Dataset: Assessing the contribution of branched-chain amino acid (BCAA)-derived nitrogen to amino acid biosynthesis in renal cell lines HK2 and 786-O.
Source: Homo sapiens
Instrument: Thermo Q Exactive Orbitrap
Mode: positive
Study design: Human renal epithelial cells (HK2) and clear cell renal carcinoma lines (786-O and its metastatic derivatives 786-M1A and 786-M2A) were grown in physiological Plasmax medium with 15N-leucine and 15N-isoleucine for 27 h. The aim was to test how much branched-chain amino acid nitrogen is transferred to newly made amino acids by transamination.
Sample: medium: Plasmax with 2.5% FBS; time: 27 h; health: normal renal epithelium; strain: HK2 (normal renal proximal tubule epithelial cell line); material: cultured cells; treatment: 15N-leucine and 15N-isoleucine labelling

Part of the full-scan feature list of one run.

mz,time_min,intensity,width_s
156.174,4.73,8.7e5,22
146.026,4.73,2.3e5,80
104.107,4.73,9.5e4,31
234.014,4.73,8.6e4,13
198.185,4.75,2.3e5,97
102.055,4.75,1.4e5,23
350.325,4.77,2.2e5,95
275.257,4.77,1.2e5,87
277.198,4.77,1.2e5,78
348.988,4.77,8.9e4,28
143.106,4.77,8.9e4,18
88.075,4.80,5.8e5,16
104.052,4.80,5.4e5,18
185.128,4.80,1.1e5,22
155.117,4.80,9.1e4,76
146.081,4.82,8.8e4,59
139.050,4.84,3.3e5,23
155.053,4.84,1.4e5,14
187.998,4.84,1.0e5,28
98.984,4.86,6.0e5,14
213.122,4.88,4.2e5,63
242.157,4.88,1.7e5,86
128.070,4.88,1.4e5,25
220.169,4.88,1.1e5,26
112.069,4.88,9.4e4,73
309.202,4.90,3.2e5,35
105.074,4.90,2.8e5,91
194.048,4.90,2.5e5,36
170.117,4.90,1.5e5,86
151.032,4.90,1.4e5,90
144.927,4.90,1.0e5,14
225.122,4.90,8.7e4,27
105.953,4.92,1.2e5,62
222.096,4.95,1.6e5,24
138.054,4.97,8.1e5,19
204.086,4.97,3.9e5,24
205.086,4.97,1.7e5,9
261.089,4.97,9.5e4,36
244.078,4.99,9.0e5,60
280.164,4.99,2.2e5,87
174.991,4.99,2.1e5,266
188.060,4.99,1.1e5,9
243.052,5.01,1.8e5,19
186.076,5.01,1.4e5,27
237.169,5.01,1.0e5,28
133.098,5.03,1.0e6,19
128.106,5.03,1.6e5,91
483.407,5.03,9.6e4,78
200.200,5.03,9.5e4,66
227.078,5.05,6.8e5,22
249.060,5.05,5.8e5,22
88.075,5.05,5.3e5,5
355.024,5.05,1.6e5,27
475.131,5.05,1.4e5,14
129.077,5.05,1.2e5,61
322.153,5.05,9.9e4,46
118.065,5.07,3.9e5,21
315.157,5.07,2.1e5,24
246.123,5.07,1.6e5,18
275.102,5.07,1.5e5,44
223.096,5.07,1.3e5,68
145.097,5.07,1.1e5,59
146.059,5.09,7.0e5,21
250.050,5.09,4.7e5,86
144.080,5.09,3.8e5,19
289.052,5.09,2.7e5,26
445.163,5.09,2.4e5,19
416.183,5.09,2.2e5,11
236.072,5.09,1.9e5,52
170.059,5.09,1.6e5,19
160.094,5.09,1.3e5,21
246.094,5.09,1.2e5,15
155.046,5.09,9.1e4,37
432.067,5.09,9.1e4,59
218.091,5.09,9.0e4,17
132.080,5.12,3.9e5,18
130.065,5.12,3.4e5,31
206.094,5.12,2.0e5,18
250.987,5.12,1.2e5,73
460.147,5.12,1.1e5,17
300.200,5.14,1.0e5,58
409.185,5.14,9.7e4,11
228.082,5.18,1.1e5,26
158.083,5.20,1.3e5,5
182.048,5.22,9.6e4,23
164.066,5.27,1.2e5,81
139.050,5.27,1.1e5,36
235.153,5.27,9.7e4,63
158.081,5.29,1.5e5,83
217.067,5.31,1.7e5,24
112.050,5.31,1.7e5,24
122.081,5.31,1.4e5,73
142.152,5.31,1.1e5,10
147.983,5.33,1.7e5,81
306.253,5.33,1.2e5,62
98.984,5.35,6.0e5,14
266.074,5.35,1.4e5,18
86.060,5.40,4.4e5,92
129.102,5.40,1.6e5,33
148.096,5.42,3.5e5,32
